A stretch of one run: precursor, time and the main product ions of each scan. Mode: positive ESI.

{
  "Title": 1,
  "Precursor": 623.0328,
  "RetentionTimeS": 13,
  "mzs": [269.9428, 290.9245, 331.9514, 333.9474, 337.1016, 351.9591, 371.9742, 393.9686, 413.9785, 415.9751, 455.9933, 475.9886, 477.9920, 540.0060, 541.0125, 558.0145, 623.0327],
  "intensities": [10, 9, 13, 9, 7, 10, 10, 23, 21, 10, 24, 21, 34, 83, 13, 31, 100]
}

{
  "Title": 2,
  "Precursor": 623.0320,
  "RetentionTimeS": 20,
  "mzs": [108.0175, 167.9367, 265.9488, 287.9462, 288.9337, 289.9429, 291.9346, 329.9463, 331.9537, 333.9517, 351.9572, 353.9432, 393.9668, 395.9632, 413.9789, 415.9692, 455.9896, 457.9809, 475.9899, 477.9861, 493.9928, 540.0049, 541.0108, 558.0129, 621.2683, 623.0303],
  "intensities": [5, 5, 5, 6, 6, 9, 6, 5, 8, 6, 9, 6, 23, 8, 11, 18, 28, 13, 27, 30, 8, 97, 17, 31, 5, 100]
}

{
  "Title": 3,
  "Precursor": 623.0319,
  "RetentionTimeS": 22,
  "mzs": [125.9872, 247.9238, 248.9784, 266.9268, 267.9422, 269.9302, 287.9460, 290.9268, 291.9397, 329.9502, 331.9477, 333.9484, 349.9705, 373.9563, 393.9699, 395.9549, 413.9764, 415.9702, 455.9853, 475.9916, 477.9886, 478.9946, 540.0065, 540.9985, 558.0121, 623.0333],
  "intensities": [5, 5, 6, 5, 7, 4, 4, 7, 4, 6, 6, 7, 7, 4, 14, 4, 12, 15, 14, 26, 36, 4, 100, 10, 29, 97]
}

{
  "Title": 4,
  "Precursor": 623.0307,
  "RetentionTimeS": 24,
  "mzs": [125.9890, 167.9962, 204.9727, 248.9817, 287.9377, 289.9403, 309.9475, 331.9537, 349.9675, 351.9491, 352.9494, 371.9699, 373.9634, 393.9729, 394.9807, 413.9688, 415.9654, 455.9883, 456.9859, 475.9977, 477.9874, 478.9940, 538.0203, 539.9020, 540.0070, 541.0035, 558.0179, 559.0219, 623.0326],
  "intensities": [7, 5, 7, 4, 4, 7, 7, 5, 7, 6, 9, 5, 7, 20, 4, 7, 8, 14, 4, 22, 30, 4, 6, 4, 95, 14, 29, 5, 100]
}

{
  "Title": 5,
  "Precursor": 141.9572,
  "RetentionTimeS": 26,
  "mzs": [72.9356, 86.0197, 99.0246, 108.0839, 112.0202, 113.0277, 126.0349, 136.9518],
  "intensities": [5, 6, 10, 4, 39, 100, 27, 4]
}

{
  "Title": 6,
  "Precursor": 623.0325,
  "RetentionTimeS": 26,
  "mzs": [228.9709, 248.9052, 289.9472, 290.9239, 329.9613, 331.9553, 351.9506, 353.9529, 373.9560, 374.0218, 379.1746, 393.9726, 395.9655, 413.9805, 415.9734, 455.9839, 475.9926, 477.9916, 478.9797, 540.0071, 541.0123, 558.0159, 559.0172, 623.0333],
  "intensities": [4, 5, 5, 6, 7, 6, 5, 6, 5, 6, 4, 6, 5, 11, 8, 29, 20, 31, 6, 89, 5, 28, 4, 100]
}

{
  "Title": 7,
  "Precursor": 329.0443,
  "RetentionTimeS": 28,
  "mzs": [130.0631, 158.0576, 159.0659, 160.0698, 184.0759, 229.0972, 329.0436],
  "intensities": [24, 19, 100, 10, 5, 4, 26]
}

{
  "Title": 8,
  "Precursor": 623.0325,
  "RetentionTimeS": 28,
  "mzs": [247.9315, 248.9788, 250.9073, 267.9427, 272.8061, 289.9413, 295.1482, 329.9672, 331.9461, 351.9670, 352.9377, 353.9483, 393.9648, 411.9797, 413.9731, 415.9659, 455.9835, 457.9850, 475.9913, 477.9892, 540.0023, 541.0118, 558.0117, 602.0190, 623.0294],
  "intensities": [3, 5, 4, 5, 8, 8, 4, 4, 6, 5, 5, 5, 13, 5, 21, 5, 20, 4, 18, 28, 79, 10, 33, 4, 100]
}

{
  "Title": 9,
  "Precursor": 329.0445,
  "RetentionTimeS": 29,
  "mzs": [130.0637, 131.0672, 158.0587, 159.0660, 160.0691, 229.0956, 329.0451],
  "intensities": [23, 2, 22, 100, 9, 2, 23]
}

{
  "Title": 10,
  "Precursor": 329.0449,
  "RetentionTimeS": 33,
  "mzs": [130.0634, 158.0581, 159.0663, 160.0696, 184.0734, 329.0450],
  "intensities": [22, 26, 100, 8, 3, 25]
}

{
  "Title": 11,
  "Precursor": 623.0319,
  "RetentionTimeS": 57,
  "mzs": [291.9362, 329.9522, 331.9510, 333.9516, 351.9588, 393.9724, 413.9756, 415.9744, 455.9863, 475.9935, 477.9878, 478.9890, 540.0055, 541.0120, 558.0164, 601.9884, 623.0331],
  "intensities": [4, 3, 10, 4, 8, 15, 7, 9, 14, 24, 28, 4, 82, 8, 25, 3, 100]
}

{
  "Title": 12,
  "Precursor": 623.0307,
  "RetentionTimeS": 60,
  "mzs": [254.9253, 269.9418, 274.9325, 289.9366, 291.9382, 311.9411, 323.1505, 331.9533, 373.9607, 393.9705, 413.9705, 415.9676, 455.9861, 458.0042, 475.9928, 477.9897, 540.0057, 541.0124, 558.0161, 559.0286, 602.0110, 623.0313],
  "intensities": [4, 3, 4, 6, 5, 6, 4, 5, 4, 13, 5, 7, 9, 4, 19, 38, 93, 4, 22, 4, 5, 100]
}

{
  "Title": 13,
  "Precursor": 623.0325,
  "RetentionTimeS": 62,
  "mzs": [125.9872, 204.9742, 269.9350, 290.9240, 331.9526, 351.9569, 352.9489, 371.9657, 373.9668, 391.9754, 393.9690, 413.9730, 415.9699, 455.9851, 457.9813, 475.9969, 477.9898, 478.9918, 540.0048, 540.9964, 558.0160, 560.0184, 623.0319],
  "intensities": [5, 6, 5, 5, 4, 5, 4, 5, 6, 4, 16, 15, 10, 12, 4, 18, 39, 4, 89, 9, 22, 4, 100]
}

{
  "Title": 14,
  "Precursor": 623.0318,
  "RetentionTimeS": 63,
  "mzs": [248.9825, 269.9378, 274.9344, 289.9438, 290.0063, 290.9360, 291.9450, 307.1638, 309.9494, 311.9465, 331.9521, 333.9542, 352.9590, 354.9315, 373.9635, 393.9707, 395.9644, 413.9768, 415.9711, 455.9850, 475.9894, 477.9882, 495.9991, 540.0054, 541.0073, 542.0110, 558.0148, 559.0146, 602.0123, 623.0283],
  "intensities": [4, 13, 5, 5, 4, 4, 4, 4, 4, 5, 12, 5, 5, 5, 7, 15, 4, 12, 10, 9, 13, 26, 5, 81, 10, 4, 31, 5, 4, 100]
}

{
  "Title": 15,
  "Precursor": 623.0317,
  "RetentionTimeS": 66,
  "mzs": [125.9855, 237.1077, 243.9419, 269.9370, 289.9432, 329.9573, 333.9501, 393.9678, 411.9879, 415.9735, 416.9578, 433.9803, 455.9851, 475.9926, 477.9863, 520.0125, 540.0037, 541.0084, 558.0148, 559.0247, 623.0330],
  "intensities": [4, 4, 4, 6, 4, 5, 5, 15, 6, 13, 5, 4, 14, 24, 31, 4, 87, 17, 20, 6, 100]
}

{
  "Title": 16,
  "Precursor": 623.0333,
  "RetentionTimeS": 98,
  "mzs": [289.9438, 311.9491, 316.9508, 329.9596, 331.9553, 337.1058, 351.9590, 393.9735, 413.9765, 415.9698, 437.9825, 455.9885, 475.9964, 477.9899, 478.9852, 494.0113, 540.0046, 541.0096, 558.0198, 623.0331],
  "intensities": [8, 5, 3, 4, 6, 4, 7, 13, 9, 13, 3, 16, 10, 30, 5, 4, 64, 4, 20, 100]
}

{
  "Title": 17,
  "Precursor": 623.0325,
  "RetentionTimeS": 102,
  "mzs": [206.9679, 289.9386, 290.9265, 309.9447, 311.9500, 329.9530, 331.9539, 333.9483, 353.9543, 364.8034, 393.9692, 411.9822, 413.9688, 415.9702, 455.9850, 457.9792, 475.9964, 477.9878, 478.9828, 518.0641, 540.0038, 540.9992, 558.0176, 623.0298],
  "intensities": [4, 5, 5, 3, 4, 4, 15, 5, 6, 4, 14, 4, 10, 11, 17, 4, 14, 32, 5, 4, 77, 9, 18, 100]
}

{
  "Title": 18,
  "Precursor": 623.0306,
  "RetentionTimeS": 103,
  "mzs": [186.9617, 245.9381, 289.9402, 290.9270, 311.9455, 331.9532, 393.9678, 413.9709, 415.9656, 416.9716, 455.9819, 457.9847, 475.9980, 477.9918, 478.9883, 540.0068, 541.0123, 558.0142, 623.0325],
  "intensities": [6, 4, 6, 7, 6, 9, 16, 11, 6, 4, 21, 6, 27, 21, 6, 80, 12, 20, 100]
}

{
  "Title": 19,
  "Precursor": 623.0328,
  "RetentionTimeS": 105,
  "mzs": [267.9322, 269.9380, 289.9409, 311.9559, 331.9518, 333.9496, 336.9513, 337.1983, 351.9578, 353.9491, 391.9676, 393.9674, 395.9742, 413.9771, 415.9679, 416.9528, 455.9847, 457.9636, 475.9600, 475.9951, 477.9831, 478.9916, 540.0038, 541.0048, 558.0148, 559.0097, 623.0311],
  "intensities": [5, 6, 9, 5, 10, 6, 6, 5, 6, 4, 8, 11, 4, 13, 14, 5, 15, 5, 7, 20, 27, 4, 81, 7, 25, 5, 100]
}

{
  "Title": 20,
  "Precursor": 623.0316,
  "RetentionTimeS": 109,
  "mzs": [247.9304, 268.9923, 274.9232, 285.9550, 288.9301, 289.9361, 290.9283, 331.9519, 333.9508, 334.9447, 351.9596, 353.9587, 393.9693, 413.9755, 415.9667, 416.9613, 455.9860, 475.9947, 477.9948, 540.0063, 541.0043, 542.0088, 558.0151, 559.0221, 623.0309],
  "intensities": [7, 4, 6, 5, 6, 5, 6, 15, 5, 4, 8, 7, 13, 16, 23, 7, 8, 34, 29, 87, 7, 7, 26, 4, 100]
}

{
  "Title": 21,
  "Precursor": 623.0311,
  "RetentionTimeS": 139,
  "mzs": [167.9371, 230.9241, 274.9310, 289.9472, 291.9377, 309.1245, 309.9509, 311.9510, 329.9527, 331.9536, 333.9439, 349.9584, 351.9582, 354.9307, 391.9691, 393.9728, 411.9788, 413.9771, 415.9727, 455.9870, 457.9767, 475.9932, 477.9862, 478.9870, 480.0007, 496.0002, 540.0063, 541.0108, 541.9999, 558.0149, 623.0306],
  "intensities": [4, 3, 4, 5, 5, 4, 3, 4, 4, 3, 4, 4, 3, 4, 4, 23, 4, 13, 11, 8, 4, 17, 17, 4, 3, 4, 67, 7, 4, 24, 100]
}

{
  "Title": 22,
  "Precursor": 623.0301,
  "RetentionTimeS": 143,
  "mzs": [125.9885, 168.0003, 287.9406, 331.9527, 351.1811, 351.9593, 366.1446, 371.9699, 373.9753, 393.9684, 394.9711, 413.9734, 415.9662, 455.9841, 475.9915, 477.9869, 540.0051, 541.0098, 558.0145, 623.0308],
  "intensities": [5, 4, 6, 10, 4, 10, 4, 7, 5, 23, 4, 12, 12, 13, 12, 30, 81, 11, 38, 100]
}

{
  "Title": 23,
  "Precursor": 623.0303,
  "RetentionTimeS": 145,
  "mzs": [204.9727, 208.9626, 265.0842, 269.9358, 274.9278, 290.9259, 291.9364, 292.9236, 331.9520, 349.9645, 351.9635, 352.9445, 353.9514, 354.9451, 393.9673, 413.9764, 415.9791, 455.9889, 456.9777, 457.9813, 475.9918, 477.9884, 540.0038, 541.0082, 558.0131, 559.0189, 623.0286],
  "intensities": [5, 4, 4, 6, 4, 5, 5, 4, 9, 4, 8, 4, 7, 5, 14, 10, 7, 13, 4, 6, 13, 24, 84, 10, 27, 6, 100]
}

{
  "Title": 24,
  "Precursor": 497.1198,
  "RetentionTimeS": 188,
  "mzs": [123.0408, 136.0388, 153.9616, 165.0641, 171.9783, 192.0303, 209.0776, 213.0527, 217.0114, 222.0722, 223.0932, 231.1377, 235.0239, 257.0428, 258.0458, 267.1195, 268.0594, 270.0742, 285.0384, 286.0431, 291.1190, 292.0569, 293.0646, 293.1374, 295.1170, 295.1539, 295.1892, 339.0601, 340.0615, 341.0710, 415.1095, 444.0891, 449.0988, 450.0982, 461.0992, 479.1105],
  "intensities": [4, 5, 5, 6, 6, 9, 7, 12, 15, 4, 4, 4, 16, 29, 7, 9, 34, 7, 100, 18, 5, 4, 7, 5, 6, 4, 4, 45, 13, 7, 5, 6, 45, 11, 9, 13]
}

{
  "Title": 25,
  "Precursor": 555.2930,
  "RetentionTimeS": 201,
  "mzs": [97.0626, 109.0647, 113.0578, 114.0880, 123.0389, 131.0845, 133.0257, 145.1032, 151.0367, 167.0842, 168.0634, 177.0518, 193.0791, 197.0796, 209.0805, 221.1141, 231.1383, 243.1048, 255.1214, 263.1430, 267.1161, 269.1314, 279.1190, 282.1392, 289.1404, 290.1451, 291.1251, 293.1368, 293.1740, 295.1502, 297.1671, 307.1530, 309.1648, 311.1490, 324.1490, 341.1557],
  "intensities": [5, 7, 5, 5, 9, 15, 9, 6, 12, 6, 7, 5, 5, 8, 8, 6, 10, 5, 5, 5, 8, 6, 8, 5, 100, 19, 9, 10, 8, 7, 6, 7, 12, 8, 6, 6]
}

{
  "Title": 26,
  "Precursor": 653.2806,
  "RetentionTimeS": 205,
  "mzs": [185.0430, 203.1050, 221.1148, 227.1053, 231.1010, 245.1160, 249.1101, 253.0700, 267.1219, 273.1114, 281.1383, 291.1220, 292.1263, 309.1327, 310.1365, 311.1385, 327.1428, 329.0990, 349.1249, 350.1279],
  "intensities": [5, 2, 2, 3, 4, 3, 3, 7, 3, 8, 5, 15, 3, 100, 18, 3, 8, 7, 22, 3]
}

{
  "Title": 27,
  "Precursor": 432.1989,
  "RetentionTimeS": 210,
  "mzs": [97.0631, 142.0462, 144.0715, 151.0381, 166.0460, 167.0325, 167.0678, 168.0340, 169.0871, 184.0568, 185.0613, 220.0218, 233.0047, 271.1301, 272.1350, 301.0389, 432.2010],
  "intensities": [2, 3, 2, 4, 6, 30, 2, 4, 2, 100, 6, 3, 4, 17, 4, 5, 54]
}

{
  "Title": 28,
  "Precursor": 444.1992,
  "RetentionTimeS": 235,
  "mzs": [114.0872, 115.0716, 123.0376, 123.0778, 131.0854, 137.0631, 137.0943, 151.0336, 151.1126, 161.1308, 167.0683, 174.0975, 175.0737, 175.1078, 181.0802, 182.0780, 183.1029, 191.0637, 193.0807, 195.0974, 197.0747, 221.1162, 237.1095, 237.1466, 253.1028, 255.1190, 257.1147, 258.1186, 285.1074, 286.1449, 287.1194, 311.1482, 400.2106, 416.2059, 417.2087, 444.1995],
  "intensities": [11, 5, 9, 21, 5, 10, 6, 6, 7, 8, 5, 6, 5, 5, 8, 50, 6, 7, 6, 9, 10, 6, 7, 9, 7, 7, 15, 5, 18, 5, 7, 6, 6, 100, 28, 58]
}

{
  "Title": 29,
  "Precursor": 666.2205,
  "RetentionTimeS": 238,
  "mzs": [97.0655, 123.0373, 137.0553, 151.0363, 177.0881, 197.0800, 209.0760, 221.1115, 267.1152, 309.1281, 335.1444, 337.1567, 343.1184, 344.1262, 345.1394, 349.1952, 351.1671, 353.1905, 355.1775, 357.1482, 367.1787, 461.0878, 472.0785, 473.0921, 474.0938, 489.1172, 490.1158, 497.0862, 498.0885, 499.1007, 515.0959, 516.1024, 517.1034, 531.1654, 532.1683, 533.1711],
  "intensities": [6, 7, 14, 36, 5, 9, 7, 5, 6, 5, 5, 5, 17, 5, 5, 7, 6, 5, 6, 6, 6, 6, 18, 16, 5, 12, 6, 51, 19, 8, 100, 17, 13, 89, 36, 7]
}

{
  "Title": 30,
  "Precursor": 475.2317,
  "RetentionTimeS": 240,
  "mzs": [137.0561, 182.0770, 217.1180, 219.1018, 245.1149, 257.1132, 271.1313, 315.1238, 315.1568, 317.1359, 317.2099, 331.1145, 341.2102, 342.2123, 343.2220, 351.1955, 359.2227, 369.2061, 370.2135, 371.2150, 387.2170, 388.2192, 393.2077, 395.2227, 397.2025, 411.2128, 413.2303, 414.2302, 415.2088, 416.2122, 421.2013, 439.2105, 440.2130, 457.2219, 458.2268, 475.2332],
  "intensities": [5, 12, 7, 5, 7, 5, 10, 12, 7, 6, 5, 4, 100, 23, 5, 11, 14, 52, 14, 5, 79, 15, 4, 12, 8, 5, 18, 7, 23, 5, 7, 53, 13, 81, 32, 78]
}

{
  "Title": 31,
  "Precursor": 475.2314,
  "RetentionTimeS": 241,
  "mzs": [217.1206, 243.1009, 244.1077, 245.1157, 271.1313, 315.1214, 323.1989, 333.1317, 341.2099, 342.2133, 343.2188, 351.1946, 359.2207, 360.2235, 369.2049, 370.2087, 385.1980, 387.2157, 388.2191, 389.2245, 393.2047, 395.2207, 397.2008, 411.2155, 413.2313, 414.2359, 415.2115, 416.2144, 421.1998, 439.2108, 440.2139, 442.1837, 457.2217, 458.2247, 459.2281, 475.2321],
  "intensities": [4, 5, 4, 7, 4, 9, 4, 3, 100, 25, 5, 6, 16, 3, 51, 13, 4, 76, 21, 3, 3, 8, 6, 4, 12, 4, 16, 5, 7, 45, 14, 6, 80, 27, 5, 83]
}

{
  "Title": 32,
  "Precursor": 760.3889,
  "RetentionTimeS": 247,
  "mzs": [182.0772, 271.1298, 353.1574, 354.1599, 418.2230, 430.2198, 431.2224, 432.2277],
  "intensities": [11, 3, 14, 3, 2, 100, 23, 3]
}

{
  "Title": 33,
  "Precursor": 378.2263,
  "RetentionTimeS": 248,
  "mzs": [104.0685, 123.0795, 133.1000, 145.1011, 165.0910, 167.0320, 177.0907, 187.1469, 192.0398, 205.0473, 206.0543, 219.0628, 233.1526, 234.1570, 331.1903, 332.1943, 359.1846, 360.1898, 361.1879],
  "intensities": [4, 2, 2, 3, 2, 4, 2, 4, 3, 5, 4, 5, 14, 2, 30, 6, 100, 23, 3]
}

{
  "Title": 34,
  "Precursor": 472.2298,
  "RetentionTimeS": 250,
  "mzs": [99.0425, 109.0599, 111.0797, 123.0394, 123.0794, 131.0842, 139.0755, 165.0904, 169.0850, 179.1057, 182.0768, 187.1469, 197.0770, 231.1400, 253.1173, 255.1245, 271.1294, 283.1222, 313.1405, 314.1451, 412.2099, 413.2108, 414.2068, 430.2181, 431.2284, 444.2014, 472.2307],
  "intensities": [2, 2, 2, 2, 3, 4, 2, 2, 3, 1, 26, 2, 2, 2, 13, 2, 4, 2, 29, 7, 70, 10, 2, 8, 2, 3, 100]
}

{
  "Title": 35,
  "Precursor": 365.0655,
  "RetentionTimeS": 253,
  "mzs": [147.0424, 176.0457, 187.0372, 219.0795, 223.0750, 235.0743, 239.0690, 247.0735, 249.0544, 251.0698, 263.0695, 264.0743, 265.0840, 267.0645, 268.0679, 269.0785, 275.0692, 277.0480, 281.0802, 291.0643, 292.0676, 293.0788, 295.0595, 296.0629, 309.0754, 310.0779, 319.0598, 320.0635, 321.0660, 337.0708, 338.0742, 339.0771, 347.0547, 348.0599, 365.0659],
  "intensities": [3, 3, 3, 3, 3, 2, 3, 6, 6, 4, 9, 3, 3, 17, 3, 2, 2, 6, 8, 15, 3, 4, 64, 11, 29, 6, 67, 16, 2, 100, 19, 3, 25, 9, 17]
}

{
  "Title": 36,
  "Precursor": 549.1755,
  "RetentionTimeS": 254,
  "mzs": [231.1352, 374.1134, 417.1009, 418.1031, 419.1124, 421.0551, 422.0592, 445.0923, 463.1024, 464.1063, 465.1119, 549.1776],
  "intensities": [3, 2, 3, 9, 5, 12, 3, 3, 100, 30, 6, 21]
}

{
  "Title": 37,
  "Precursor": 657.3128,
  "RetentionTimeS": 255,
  "mzs": [123.0389, 123.0781, 151.0352, 165.0533, 168.0611, 181.0814, 193.0849, 195.0992, 197.0787, 207.0990, 209.0752, 213.0750, 219.1387, 227.0892, 231.1397, 232.1416, 237.1463, 239.1625, 247.1322, 249.1487, 250.1541, 265.1432, 267.1606, 279.1189, 279.1550, 279.1934, 281.1035, 281.1398, 283.1123, 283.1512, 311.1491, 329.1597, 331.1880, 341.1571, 398.1925, 399.1974],
  "intensities": [10, 10, 10, 11, 9, 9, 22, 8, 9, 8, 14, 13, 7, 8, 21, 8, 10, 10, 13, 45, 13, 13, 18, 12, 8, 10, 11, 12, 10, 45, 13, 25, 38, 10, 100, 28]
}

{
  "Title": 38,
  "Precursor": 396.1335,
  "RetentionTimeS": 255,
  "mzs": [105.0320, 107.0475, 120.0797, 131.0837, 133.0270, 146.0220, 148.0741, 160.0735, 161.0582, 168.0613, 197.0808, 199.0631, 199.0860, 200.0692, 212.1058, 213.1096, 221.0708, 226.1213, 227.1270, 231.1366, 233.0701, 234.0755, 249.0651, 250.0681, 255.1477, 278.0911, 310.1093, 311.1165, 312.1205, 321.1022, 337.0951, 338.0994, 339.1125, 340.1146, 341.1487, 396.1331],
  "intensities": [35, 15, 5, 8, 9, 8, 19, 9, 4, 20, 4, 7, 21, 10, 43, 10, 4, 19, 13, 5, 79, 22, 84, 14, 16, 9, 58, 100, 20, 5, 19, 6, 94, 23, 15, 5]
}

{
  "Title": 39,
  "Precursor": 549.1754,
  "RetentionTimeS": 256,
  "mzs": [97.0618, 107.0860, 113.0561, 115.0773, 123.0395, 123.0793, 131.0818, 137.0974, 139.0781, 147.0403, 149.0581, 157.0842, 163.0712, 181.0809, 195.0998, 197.0743, 223.0952, 235.1321, 249.1425, 251.1228, 279.1520, 291.1254, 295.1211, 295.1504, 333.0300, 374.1088, 393.0747, 417.0984, 418.1046, 419.1163, 421.0526, 463.1020, 464.1052, 465.1221, 529.1523, 549.1785],
  "intensities": [4, 2, 3, 4, 3, 5, 4, 2, 4, 3, 2, 2, 4, 5, 3, 3, 3, 3, 2, 5, 3, 4, 3, 3, 4, 4, 3, 5, 9, 4, 15, 100, 33, 3, 7, 17]
}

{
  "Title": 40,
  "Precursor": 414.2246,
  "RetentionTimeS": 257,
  "mzs": [182.0773, 183.0798, 255.1340, 256.1382, 273.1444, 414.2245],
  "intensities": [31, 3, 12, 2, 1, 100]
}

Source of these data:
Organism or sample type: Tausonia pullulans
Mass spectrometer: impact HD
Study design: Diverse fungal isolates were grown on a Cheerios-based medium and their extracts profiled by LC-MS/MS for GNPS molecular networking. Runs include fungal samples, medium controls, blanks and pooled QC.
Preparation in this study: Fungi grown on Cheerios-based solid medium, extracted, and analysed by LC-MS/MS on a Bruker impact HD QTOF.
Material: fungal culture extract
Medium: Cheerios-based medium
Study: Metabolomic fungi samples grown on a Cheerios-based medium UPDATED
